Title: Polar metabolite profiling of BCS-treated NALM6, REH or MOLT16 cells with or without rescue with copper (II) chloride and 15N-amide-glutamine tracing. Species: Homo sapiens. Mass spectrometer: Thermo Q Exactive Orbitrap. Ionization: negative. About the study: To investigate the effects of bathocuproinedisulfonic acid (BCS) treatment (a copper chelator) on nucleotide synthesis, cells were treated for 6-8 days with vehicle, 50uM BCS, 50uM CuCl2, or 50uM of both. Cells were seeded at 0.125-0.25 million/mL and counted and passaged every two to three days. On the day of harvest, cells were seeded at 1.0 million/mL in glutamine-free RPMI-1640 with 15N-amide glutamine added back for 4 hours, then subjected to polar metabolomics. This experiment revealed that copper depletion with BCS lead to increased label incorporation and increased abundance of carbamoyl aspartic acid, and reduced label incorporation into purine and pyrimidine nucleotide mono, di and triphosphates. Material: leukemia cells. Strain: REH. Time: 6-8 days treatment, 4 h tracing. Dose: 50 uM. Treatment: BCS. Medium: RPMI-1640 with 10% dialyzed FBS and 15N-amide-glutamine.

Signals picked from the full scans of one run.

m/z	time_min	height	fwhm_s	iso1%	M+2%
461.075	9.50	8.9e5	10	-	-
255.063	9.50	7.8e5	9	-	-
468.101	9.50	5.6e5	10	12	-
128.009	9.50	5.5e5	13	-	-
367.035	9.50	3.9e5	4	-	-
551.071	9.50	3.5e5	9	-	-
447.060	9.51	1.4e5	20	-	-
175.041	9.52	1.6e6	4	-	-
386.066	9.52	1.6e6	25	22	-
278.060	9.52	7.4e5	23	-	-
88.988	9.52	6.8e5	13	-	-
376.007	9.52	3.0e5	4	-	-
572.002	9.52	2.7e5	12	-	-
571.055	9.52	2.7e5	17	-	-
542.066	9.52	2.6e5	4	-	-
451.092	9.52	2.1e5	6	-	-
292.068	9.54	1.0e6	16	-	-
247.047	9.54	1.2e6	18	-	-
381.982	9.54	1.2e6	28	-	-
335.043	9.54	1.1e6	4	-	-
211.003	9.54	7.1e5	6	-	-
317.033	9.54	7.1e5	13	8	-
394.052	9.54	7.1e5	17	-	-
76.970	9.54	6.5e5	51	-	-
219.052	9.54	6.2e5	10	-	-
135.058	9.54	5.4e5	7	-	-
206.031	9.54	5.0e5	23	-	-
373.058	9.54	4.0e5	4	-	-
293.052	9.54	3.6e5	22	-	-
262.057	9.54	3.5e5	15	-	-
390.999	9.54	3.4e5	9	-	-
505.066	9.54	3.0e5	18	-	-
328.052	9.54	2.9e5	12	-	-
370.061	9.54	2.8e5	6	-	-
407.084	9.54	2.6e5	7	-	-
350.074	9.54	2.4e5	4	-	-
258.986	9.54	2.3e5	10	-	-
332.062	9.54	2.3e5	6	-	-
381.024	9.54	1.9e5	3	-	-
364.056	9.54	1.8e5	6	-	-
489.070	9.57	7.1e5	13	-	-
361.023	9.57	6.1e5	28	-	-
155.000	9.57	5.6e5	9	-	-
389.034	9.57	4.8e5	15	-	-
488.074	9.57	2.9e5	7	-	-
460.079	9.57	2.6e5	12	-	-
507.081	9.57	2.5e5	22	-	-
465.071	9.57	2.3e5	15	-	-
427.073	9.57	2.1e5	7	-	-
408.078	9.57	2.1e5	4	-	-
360.026	9.57	2.0e5	10	-	-
551.123	9.57	1.9e5	10	-	-
373.029	9.57	1.7e5	3	-	-
288.084	9.57	1.7e5	4	-	-
391.069	9.57	1.7e5	13	-	-
534.124	9.59	2.1e6	10	23	7
229.977	9.59	1.2e6	39	-	-
344.061	9.59	8.7e5	12	-	-
146.052	9.59	7.4e5	12	-	-
146.040	9.59	6.5e5	9	-	-
327.034	9.59	4.4e5	12	26	-
322.050	9.59	4.2e5	8	-	-
265.021	9.59	4.1e5	10	-	-
372.039	9.59	3.5e5	4	-	-
338.074	9.59	3.4e5	13	-	-
322.079	9.59	3.0e5	9	-	-
536.031	9.59	2.9e5	4	-	-
259.046	9.59	2.5e5	15	-	-
229.048	9.59	2.4e5	4	-	-
344.049	9.59	2.3e5	9	-	-
309.047	9.59	2.1e5	4	-	-
462.079	9.59	2.0e5	10	-	-
410.103	9.59	1.8e5	32	-	-
303.054	9.59	1.8e5	4	-	-
259.057	9.59	1.7e5	10	-	-
428.096	9.59	1.4e5	10	-	-
422.095	9.59	1.4e5	3	-	-
390.082	9.61	7.5e5	10	-	-
335.043	9.62	1.8e6	3	9	-
339.057	9.62	1.2e6	22	-	-
392.053	9.62	1.1e6	22	-	-
381.049	9.62	8.8e5	3	-	-
349.059	9.62	7.9e5	10	5	-
259.985	9.62	5.4e5	6	-	-
319.079	9.62	5.0e5	21	-	-
88.004	9.62	5.0e5	12	-	-
334.047	9.62	4.7e5	4	-	-
249.062	9.62	4.6e5	13	-	-
380.065	9.62	4.2e5	4	-	-
278.999	9.62	4.1e5	22	-	-
377.043	9.62	3.9e5	17	-	-
324.066	9.62	3.7e5	18	-	-
346.047	9.62	3.5e5	4	-	-
295.068	9.62	3.3e5	16	-	-
118.016	9.62	3.2e5	10	-	-
315.082	9.62	3.1e5	9	-	-
351.039	9.62	2.9e5	3	-	-
407.064	9.62	2.8e5	5	-	-
290.991	9.62	2.7e5	15	-	-
307.048	9.62	2.6e5	3	-	-
426.071	9.62	2.5e5	9	-	-
231.052	9.62	2.5e5	9	-	-
316.037	9.62	2.3e5	9	-	-
259.978	9.62	2.3e5	4	-	-
273.073	9.62	2.1e5	4	-	-
248.078	9.62	2.0e5	9	-	-
384.079	9.62	2.0e5	15	-	-
233.156	9.62	1.9e5	10	-	-
348.047	9.62	1.8e5	4	-	-
389.053	9.62	1.8e5	25	-	-
333.078	9.62	1.8e5	59	-	-
248.050	9.62	1.7e5	4	-	-
474.087	9.62	1.5e5	4	-	-
333.047	9.62	1.4e5	12	-	-
358.091	9.64	4.4e5	12	-	-
367.077	9.64	1.4e5	20	-	-
102.057	9.64	2.0e6	10	-	-
573.032	9.64	1.7e6	15	29	9
152.061	9.64	1.6e6	13	-	-
147.045	9.64	1.0e6	10	-	-
130.016	9.64	7.3e5	22	-	-
276.073	9.64	4.7e5	7	-	-
208.047	9.64	3.9e5	10	-	-
96.978	9.64	3.0e5	10	-	-
407.045	9.64	2.2e5	10	-	-
568.130	9.64	2.1e5	13	-	-
177.005	9.64	2.0e5	6	-	-
153.021	9.64	2.0e5	12	-	-
497.080	9.64	2.0e5	6	-	-
393.069	9.64	1.6e5	20	-	-
273.007	9.64	1.5e5	10	-	-
233.031	9.64	1.5e5	13	-	-
388.034	9.64	1.4e5	6	-	-
409.100	9.66	8.5e5	36	-	-
161.011	9.67	8.8e5	83	-	-
74.025	9.67	6.8e5	16	-	-
550.119	9.67	6.4e5	11	-	-
329.113	9.67	6.3e5	6	-	-
408.060	9.67	4.7e5	22	-	-
185.988	9.67	4.6e5	22	-	-
175.051	9.67	3.8e5	7	-	-
152.013	9.67	3.5e5	10	-	-
409.008	9.67	3.3e5	12	9	-
191.012	9.67	3.0e5	10	-	-
505.145	9.67	2.5e5	10	-	-
185.113	9.67	2.4e5	17	-	-
81.046	9.67	2.2e5	12	-	-
580.066	9.67	2.1e5	9	-	-
690.171	9.67	1.9e5	13	20	-
242.081	9.67	1.8e5	4	-	-
367.029	9.67	1.8e5	20	-	-
236.998	9.67	1.7e5	7	-	-
423.041	9.67	1.5e5	4	-	-
395.054	9.67	1.5e5	20	-	-
333.028	9.67	1.4e5	12	-	-
182.011	9.69	1.9e6	22	-	-
168.029	9.69	1.1e6	13	-	-
104.036	9.69	8.2e5	13	-	-
287.041	9.69	3.9e5	11	-	-
405.068	9.69	3.8e5	19	-	-
306.008	9.69	2.8e5	6	-	-
122.026	9.69	2.2e5	12	-	-
384.051	9.69	1.6e5	6	-	-
293.071	9.69	1.4e5	17	-	-
290.052	9.69	1.4e5	7	-	-
244.060	9.71	1.9e6	15	8	-
353.009	9.71	5.9e5	12	-	-
262.018	9.71	5.3e5	11	-	-
134.049	9.71	4.2e5	19	-	-
168.045	9.71	4.1e5	15	-	-
175.045	9.71	3.5e5	10	-	-
251.042	9.71	2.8e5	12	-	-
143.109	9.71	2.7e5	42	-	-
229.959	9.71	2.3e5	8	-	-
122.987	9.71	2.2e5	16	-	-
273.026	9.71	2.0e5	10	-	-
355.053	9.71	1.7e5	13	-	-
291.009	9.71	1.6e5	6	-	-
350.045	9.71	1.5e5	16	-	-
327.132	9.71	1.5e5	7	-	-
535.028	9.73	4.7e5	26	-	-
213.983	9.74	6.6e5	47	-	-
589.027	9.74	5.9e5	12	-	-
337.042	9.74	4.9e5	24	-	-
331.050	9.74	1.9e5	23	-	-
88.988	9.76	7.9e5	63	-	-
294.084	9.76	5.6e5	13	-	-
160.027	9.76	3.5e5	25	-	-
165.021	9.76	3.4e5	538	-	-
175.012	9.76	3.0e5	9	-	-
125.026	9.76	2.8e5	26	-	-
172.959	9.76	2.0e5	17	-	-
398.994	9.76	1.5e5	13	-	-
261.073	9.78	1.7e6	14	12	-
471.026	9.78	1.4e5	19	-	-
686.122	9.79	4.0e5	10	-	-
130.053	9.79	2.8e5	16	-	-
350.074	9.79	2.2e5	12	-	-
343.092	9.79	2.2e5	13	-	-
221.031	9.79	1.6e5	6	-	-
123.011	9.79	1.4e5	10	-	-
137.042	9.81	1.5e6	12	-	-
242.177	9.81	2.9e5	45	-	-
166.056	9.81	2.3e5	31	-	-
248.969	9.81	2.1e5	4	-	-
835.136	9.81	2.1e5	9	-	-
231.063	9.81	1.8e5	10	-	-
153.991	9.81	1.7e5	7	-	-
175.019	9.84	2.3e6	12	-	-
138.988	9.84	1.7e6	6	-	-
169.993	9.84	1.7e6	20	-	-
175.019	9.84	1.7e6	9	-	-
339.960	9.84	1.2e6	19	17	13
396.971	9.84	1.0e6	4	-	-
132.032	9.84	1.0e6	13	-	-
397.964	9.84	9.3e5	4	-	-
319.048	9.84	7.9e5	6	-	-
276.988	9.84	7.6e5	3	-	-
334.047	9.84	6.9e5	3	-	-
327.048	9.84	6.7e5	17	21	-
380.065	9.84	5.6e5	3	-	-
350.976	9.84	5.3e5	3	-	-
394.992	9.84	5.2e5	4	-	-
380.052	9.84	5.1e5	3	-	-
362.042	9.84	5.1e5	3	-	-
394.939	9.84	4.5e5	4	-	-
260.993	9.84	4.4e5	3	-	-
353.054	9.84	4.1e5	3	-	-
126.021	9.84	3.8e5	41	-	-
197.978	9.84	3.7e5	7	-	-
106.997	9.84	3.7e5	38	-	-
110.993	9.84	3.4e5	39	-	-
394.944	9.84	3.4e5	4	-	-
351.038	9.84	3.4e5	3	-	-
337.058	9.84	3.3e5	3	-	-
362.054	9.84	3.1e5	14	-	-
199.992	9.84	3.1e5	25	-	-
102.020	9.84	3.1e5	31	-	-
181.063	9.84	3.0e5	12	-	-
346.047	9.84	3.0e5	3	-	-
265.021	9.84	2.8e5	7	-	-
362.993	9.84	2.8e5	3	-	-
136.035	9.84	2.7e5	15	-	-
378.048	9.84	2.4e5	7	-	-
394.987	9.84	2.3e5	4	-	-
154.996	9.84	2.3e5	12	-	-
200.987	9.84	2.1e5	22	-	-
383.066	9.84	2.0e5	10	-	-
275.014	9.84	1.9e5	3	-	-
201.053	9.84	1.7e5	10	-	-
862.155	9.84	1.4e5	6	-	-
537.022	9.84	1.4e5	3	-	-
525.038	9.85	6.8e5	14	-	-
306.057	9.86	2.0e6	14	-	-
320.063	9.86	1.7e6	42	14	2
78.959	9.86	8.9e5	16	-	-
569.013	9.86	8.7e5	10	22	-
153.992	9.86	3.3e5	15	-	-
263.041	9.86	3.0e5	28	-	-
151.053	9.86	2.9e5	26	-	-
374.085	9.86	2.8e5	26	-	-
495.081	9.86	2.7e5	12	-	-
260.072	9.86	2.6e5	9	-	-
150.045	9.86	2.0e5	12	-	-
232.083	9.86	1.5e5	7	-	-
355.025	9.88	1.7e5	12	-	-
124.000	9.88	2.0e6	20	-	-
118.053	9.88	5.2e5	12	-	-
477.071	9.88	3.8e5	27	16	-
697.052	9.88	3.7e5	12	22	-
98.967	9.88	2.8e5	52	-	-
334.127	9.88	2.8e5	10	-	-
369.021	9.88	2.7e5	10	-	-
248.984	9.88	2.6e5	9	-	-
109.042	9.88	2.4e5	26	-	-
365.003	9.88	2.3e5	12	-	-
153.068	9.88	2.2e5	16	-	-
354.073	9.88	2.2e5	8	-	-
502.756	9.88	1.9e5	12	-	-
563.950	9.88	1.8e5	15	-	-
980.132	9.88	1.8e5	9	-	-
229.036	9.88	1.7e5	6	-	-
523.076	9.88	1.7e5	39	-	-
335.063	9.90	5.9e5	15	-	-
503.349	9.90	1.5e5	9	-	-
197.058	9.91	5.6e5	12	-	-
345.025	9.91	4.2e5	7	-	-
154.998	9.91	4.0e5	7	-	-
499.062	9.91	3.8e5	10	-	-
226.084	9.91	3.8e5	10	-	-
286.051	9.91	3.6e5	8	-	-
86.025	9.91	2.7e5	38	-	-
177.005	9.91	2.3e5	35	-	-
156.014	9.91	1.8e5	10	-	-
105.998	9.91	1.8e5	10	-	-
125.767	9.91	1.7e5	12	-	-
412.065	9.91	1.6e5	9	-	-
199.171	9.91	1.4e5	9	-	-
678.073	9.93	4.2e5	8	22	-
503.095	9.93	4.1e5	14	-	-
558.065	9.93	3.9e5	13	-	-
78.959	9.93	1.9e6	6	-	-
291.084	9.93	9.8e5	15	-	-
192.989	9.93	6.0e5	12	-	-
153.032	9.93	3.0e5	26	-	-
152.997	9.93	3.0e5	15	-	-
225.053	9.93	2.7e5	5	-	-
647.082	9.93	2.6e5	12	-	-
198.987	9.93	2.2e5	23	-	-
252.022	9.93	2.1e5	9	-	-
869.065	9.93	1.9e5	9	-	-
503.006	9.93	1.7e5	12	-	-
363.057	9.93	1.7e5	9	-	-
212.964	9.93	1.5e5	6	-	-
285.074	9.93	1.5e5	6	-	-
336.071	9.96	4.4e5	11	-	-
371.020	9.96	4.3e5	12	10	-
144.032	9.96	3.9e5	23	-	-
114.021	9.96	3.9e5	29	-	-
154.053	9.96	3.5e5	13	-	-
433.084	9.96	3.5e5	11	-	-
179.047	9.96	3.3e5	17	-	-
396.971	9.96	2.9e5	19	-	-
98.025	9.96	2.7e5	85	-	-
108.005	9.96	2.6e5	23	-	-
142.052	9.96	2.6e5	16	-	-
119.000	9.96	2.0e5	15	-	-
515.035	9.96	2.0e5	8	-	-
406.044	9.96	1.9e5	20	-	-
603.092	9.96	1.8e5	13	-	-
526.042	9.96	1.7e5	16	-	-
361.067	9.96	1.4e5	6	-	-
463.099	9.96	1.4e5	10	-	-
566.980	9.98	8.9e5	7	20	9
247.094	9.98	3.1e5	16	-	-
259.058	9.98	5.6e5	12	-	-
229.013	9.98	5.6e5	10	-	-
197.981	9.98	4.2e5	10	-	-
213.003	9.98	3.0e5	20	-	-
979.130	9.98	3.0e5	12	-	-
289.021	9.98	2.4e5	21	-	-
336.106	9.98	2.3e5	13	-	-
341.045	9.98	2.2e5	16	-	-
123.058	9.98	2.2e5	25	-	-
386.980	9.98	1.7e5	12	-	-
229.987	9.98	1.5e5	3	-	-
327.132	9.98	1.5e5	6	-	-
276.045	9.98	1.5e5	19	-	-
511.973	9.98	1.4e5	6	-	-
234.026	9.98	1.4e5	14	-	-
432.081	10.00	1.6e6	17	-	-
189.053	10.00	7.1e5	31	-	-
72.993	10.00	5.2e5	16	-	-
124.042	10.00	4.6e5	15	-	-
193.063	10.00	3.5e5	13	-	-
136.042	10.00	3.2e5	38	-	-
446.034	10.00	2.7e5	12	-	-
156.003	10.00	2.6e5	16	-	-
196.063	10.00	2.6e5	15	-	-
122.026	10.00	2.4e5	25	-	-
211.003	10.00	1.8e5	6	-	-
232.047	10.02	1.9e5	21	-	-
275.042	10.03	1.2e6	19	-	-
413.067	10.03	1.1e6	23	22	-
319.031	10.03	9.4e5	12	15	-
248.078	10.03	2.9e5	13	-	-
433.072	10.03	2.7e5	16	-	-
458.041	10.03	2.6e5	15	-	-
359.063	10.03	2.4e5	17	-	-
557.031	10.03	1.8e5	10	-	-
511.076	10.03	1.6e5	6	-	-
175.012	10.03	1.6e5	6	-	-
369.004	10.03	1.5e5	10	-	-
364.070	10.05	3.2e5	19	-	-
274.058	10.05	7.0e5	22	14	-
339.049	10.05	5.2e5	10	13	-
385.016	10.05	3.9e5	13	-	-
199.026	10.05	3.6e5	17	-	-
486.056	10.05	3.2e5	10	-	-
313.045	10.05	3.2e5	16	-	-
221.031	10.05	1.9e5	6	-	-
341.026	10.05	1.6e5	12	-	-
230.068	10.05	1.4e5	10	-	-
487.101	10.07	1.8e5	12	45	-
160.042	10.08	4.4e5	25	-	-
151.995	10.08	1.5e5	6	-	-
335.044	10.10	1.0e6	4	-	-
380.052	10.10	4.4e5	3	-	-
380.065	10.10	3.0e5	13	-	-
334.047	10.10	2.5e5	4	-	-
383.065	10.10	2.0e5	3	-	-
71.014	10.10	1.5e6	23	-	-
457.057	10.10	5.7e5	22	-	-
257.021	10.10	4.5e5	8	-	-
353.054	10.10	2.5e5	5	-	-
229.036	10.10	2.4e5	6	-	-
116.985	10.10	1.5e5	13	-	-
249.062	10.12	3.2e5	16	-	-
428.017	10.13	1.0e6	15	18	-
294.050	10.13	1.9e5	10	-	-
